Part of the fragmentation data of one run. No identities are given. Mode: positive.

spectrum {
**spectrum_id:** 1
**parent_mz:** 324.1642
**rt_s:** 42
m/e                  RelativeIntensity
-----------------------------------------
86.098               65
112.087              188
141.103              83
157.109              70
164.094              299
178.092              106
183.126              135
183.151              245
195.077              75
200.152              346
201.086              99
210.090              950
212.104              59
213.089              204
227.116              57
229.155              302
255.110              85
269.162              323
272.137              1000
273.139              103
292.166              527
301.162              248
}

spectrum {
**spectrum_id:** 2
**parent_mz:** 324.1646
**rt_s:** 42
m/e                  RelativeIntensity
-----------------------------------------
86.097               59
112.088              120
141.102              38
164.094              250
178.091              120
183.128              71
183.150              233
195.078              49
200.151              165
201.086              133
210.091              1000
211.090              57
213.089              93
229.156              309
230.160              39
255.110              51
269.162              304
271.153              43
272.137              713
273.140              82
292.165              499
301.162              201
}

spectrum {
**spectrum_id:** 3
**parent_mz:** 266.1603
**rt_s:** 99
m/e                  RelativeIntensity
-----------------------------------------
86.097               26
107.051              31
116.072              25
120.082              631
121.083              36
166.088              1000
167.094              129
219.149              48
220.156              21
221.168              63
223.146              21
249.161              21
266.160              42
}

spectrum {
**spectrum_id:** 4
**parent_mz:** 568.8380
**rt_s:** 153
m/e                  RelativeIntensity
-----------------------------------------
84.081               32
86.096               93
115.087              46
129.102              76
133.061              35
183.150              30
186.126              51
198.126              70
213.088              81
214.121              30
215.140              24
226.120              216
227.118              23
228.171              25
230.115              1000
231.116              99
242.151              25
243.137              24
284.125              27
329.182              43
339.202              75
468.249              53
}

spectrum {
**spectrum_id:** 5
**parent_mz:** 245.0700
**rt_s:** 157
m/e                  RelativeIntensity
-----------------------------------------
98.036               90
103.025              12
120.052              482
121.054              37
125.039              13
126.050              11
131.017              15
153.028              40
154.036              295
155.038              11
172.071              74
217.082              77
218.084              17
245.070              1000
}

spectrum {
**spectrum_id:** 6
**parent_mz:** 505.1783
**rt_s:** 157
m/e                  RelativeIntensity
-----------------------------------------
86.075               88
116.044              24
136.043              192
197.082              28
198.077              27
213.036              45
226.066              47
229.100              1000
230.059              371
230.102              106
231.063              34
249.100              100
277.088              37
339.123              20
468.131              39
}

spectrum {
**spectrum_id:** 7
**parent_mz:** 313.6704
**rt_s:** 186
m/e                  RelativeIntensity
-----------------------------------------
86.096               246
116.071              808
132.058              65
133.040              25
136.052              41
160.052              205
161.056              25
178.063              839
179.063              76
183.149              36
188.047              113
205.077              47
206.057              470
207.060              69
217.074              41
231.085              39
255.122              31
273.062              30
273.136              1000
274.139              211
301.131              673
302.135              90
}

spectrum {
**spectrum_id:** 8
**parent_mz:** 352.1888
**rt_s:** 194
m/e                  RelativeIntensity
-----------------------------------------
84.045               48
123.055              152
137.107              42
165.071              23
179.090              22
179.119              765
180.122              45
206.069              20
207.112              58
208.116              21
235.064              33
235.109              1000
236.112              121
238.074              23
352.189              546
}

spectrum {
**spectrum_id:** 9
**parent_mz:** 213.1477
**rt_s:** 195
m/e                  RelativeIntensity
-----------------------------------------
86.097               51
125.069              46
130.086              51
131.923              58
139.131              89
149.935              46
153.164              34
169.068              70
170.090              48
173.061              48
179.052              56
184.150              58
200.110              56
201.122              48
203.995              80
213.148              1000
}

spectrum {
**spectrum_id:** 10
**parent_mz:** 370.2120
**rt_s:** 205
m/e                  RelativeIntensity
-----------------------------------------
130.074              127
132.062              121
143.074              98
160.051              277
170.062              137
178.062              707
183.151              381
184.155              173
206.060              844
207.061              202
211.149              218
229.156              1000
230.165              173
273.136              1000
274.141              215
292.125              104
297.208              101
301.129              876
302.121              199
309.176              111
345.196              107
368.174              101
}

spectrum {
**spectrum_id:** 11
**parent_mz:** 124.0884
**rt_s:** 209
m/e                  RelativeIntensity
-----------------------------------------
83.061               67
105.070              127
106.073              228
107.060              75
124.087              1000
}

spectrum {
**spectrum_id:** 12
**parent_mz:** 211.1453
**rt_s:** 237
m/e                  RelativeIntensity
-----------------------------------------
79.049               30
86.096               81
90.972               36
98.059               117
114.090              30
128.001              54
138.129              44
140.055              38
143.994              44
145.062              63
154.075              119
155.163              48
166.120              48
168.064              33
169.075              89
179.965              41
183.109              35
183.153              142
193.079              53
194.099              30
197.105              31
211.147              1000
}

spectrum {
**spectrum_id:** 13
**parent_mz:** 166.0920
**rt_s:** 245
m/e                  RelativeIntensity
-----------------------------------------
80.059               174
81.037               193
84.944               180
84.960               789
87.044               155
106.068              112
110.022              162
119.977              124
120.083              1000
121.088              292
122.084              149
123.060              155
124.089              510
125.074              218
125.105              143
125.984              180
126.064              199
126.972              143
135.080              93
149.062              218
162.010              336
166.095              827
}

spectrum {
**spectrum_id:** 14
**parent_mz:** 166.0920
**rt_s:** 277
m/e                  RelativeIntensity
-----------------------------------------
84.032               58
84.962               596
102.060              63
120.080              1000
121.067              84
122.087              74
124.089              259
125.986              50
148.088              69
149.065              71
}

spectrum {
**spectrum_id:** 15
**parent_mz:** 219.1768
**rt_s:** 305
m/e                  RelativeIntensity
-----------------------------------------
121.103              117
135.080              99
146.066              90
162.015              63
163.100              76
173.131              81
175.085              103
178.084              58
189.140              103
193.053              117
208.065              130
219.176              1000
}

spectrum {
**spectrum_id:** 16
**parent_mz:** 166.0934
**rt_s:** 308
m/e                  RelativeIntensity
-----------------------------------------
79.053               67
84.963               34
85.968               85
103.060              94
107.057              64
120.082              1000
124.087              738
125.080              113
125.992              67
126.106              55
131.048              85
139.121              58
148.075              79
149.053              61
152.066              64
166.096              988
}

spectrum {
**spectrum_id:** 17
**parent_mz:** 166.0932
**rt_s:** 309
m/e                  RelativeIntensity
-----------------------------------------
80.950               124
81.042               85
84.961               170
106.046              77
107.073              112
109.068              139
112.078              70
120.022              85
120.048              62
120.081              1000
124.063              205
124.087              510
125.073              112
125.096              131
126.064              66
131.051              70
132.048              127
143.988              54
148.087              50
149.056              170
151.078              77
158.082              124
}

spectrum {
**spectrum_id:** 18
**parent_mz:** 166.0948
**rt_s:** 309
m/e                  RelativeIntensity
-----------------------------------------
82.044               41
83.059               59
84.936               59
84.961               272
103.054              71
106.077              50
109.081              98
120.080              749
121.085              59
124.088              1000
125.089              139
125.988              139
127.926              53
131.055              62
139.102              80
143.999              80
145.056              92
149.025              80
149.060              154
150.070              53
162.009              56
166.097              707
}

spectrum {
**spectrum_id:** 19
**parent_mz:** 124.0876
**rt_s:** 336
m/e                  RelativeIntensity
-----------------------------------------
83.058               44
124.087              1000
}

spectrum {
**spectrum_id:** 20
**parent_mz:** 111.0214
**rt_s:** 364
m/e                  RelativeIntensity
-----------------------------------------
79.007               199
83.997               107
87.005               343
88.004               463
89.005               97
95.059               111
96.005               148
97.011               1000
98.009               398
99.016               93
100.005              153
106.016              185
106.025              204
107.010              56
}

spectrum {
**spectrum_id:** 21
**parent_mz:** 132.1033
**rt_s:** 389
m/e                  RelativeIntensity
-----------------------------------------
86.096               1000
87.100               70
97.028               35
106.014              39
112.018              58
115.964              36
118.036              29
132.104              259
}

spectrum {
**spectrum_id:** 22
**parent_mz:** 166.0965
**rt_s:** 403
m/e                  RelativeIntensity
-----------------------------------------
82.948               33
83.065               36
84.041               36
102.970              35
103.047              51
107.050              31
120.080              250
121.083              33
123.052              63
124.063              55
124.088              501
125.073              118
126.057              33
135.089              35
143.059              28
148.090              63
149.094              58
150.070              28
166.097              1000
}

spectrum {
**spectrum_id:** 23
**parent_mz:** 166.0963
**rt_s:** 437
m/e                  RelativeIntensity
-----------------------------------------
80.947               117
83.042               48
83.060               41
84.049               130
85.037               67
103.057              46
107.060              43
108.031              60
109.062              53
120.080              1000
121.083              79
123.080              36
124.088              914
125.089              254
131.048              41
139.131              70
148.092              72
149.060              55
166.098              952
}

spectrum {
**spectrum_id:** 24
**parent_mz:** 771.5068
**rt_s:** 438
m/e                  RelativeIntensity
-----------------------------------------
81.073               43
83.086               50
115.039              28
121.113              35
127.114              28
135.129              40
149.133              35
195.004              942
196.008              72
197.010              52
339.294              73
430.057              37
489.252              39
577.532              56
578.515              100
579.625              29
599.500              32
603.536              426
604.547              94
605.550              31
769.499              89
771.515              1000
}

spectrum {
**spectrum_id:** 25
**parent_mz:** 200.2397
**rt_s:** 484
m/e                  RelativeIntensity
-----------------------------------------
80.945               41
120.078              60
155.976              86
156.107              86
156.949              64
158.074              102
174.104              79
183.054              83
200.240              1000
}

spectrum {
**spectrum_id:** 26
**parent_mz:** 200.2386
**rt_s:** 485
m/e                  RelativeIntensity
-----------------------------------------
80.947               58
160.090              82
172.012              113
184.089              61
200.240              1000
}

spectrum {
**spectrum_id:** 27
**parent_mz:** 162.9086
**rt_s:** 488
m/e                  RelativeIntensity
-----------------------------------------
83.060               804
114.956              543
119.968              543
122.082              717
123.065              1000
135.965              435
136.089              652
147.095              435
148.079              326
}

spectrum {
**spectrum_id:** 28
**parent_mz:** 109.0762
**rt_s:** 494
m/e                  RelativeIntensity
-----------------------------------------
92.048               66
109.077              1000
}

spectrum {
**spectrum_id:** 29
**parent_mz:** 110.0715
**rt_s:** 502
m/e                  RelativeIntensity
-----------------------------------------
83.059               54
97.003               211
98.007               83
110.068              1000
}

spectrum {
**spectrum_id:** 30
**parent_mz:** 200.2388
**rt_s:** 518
m/e                  RelativeIntensity
-----------------------------------------
116.931              98
118.006              56
118.068              72
155.028              62
158.094              72
186.086              69
188.105              88
200.241              1000
}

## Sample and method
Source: Escherichia coli
Acquired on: maXis 4G
Preparation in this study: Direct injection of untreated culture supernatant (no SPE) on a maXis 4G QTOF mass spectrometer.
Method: direct injection, maXis 4G
Material: culture supernatant
Setting: American Gut bloom isolates
Extract: untreated, no SPE
Title: AMG Bloom Attack untreated supernatant
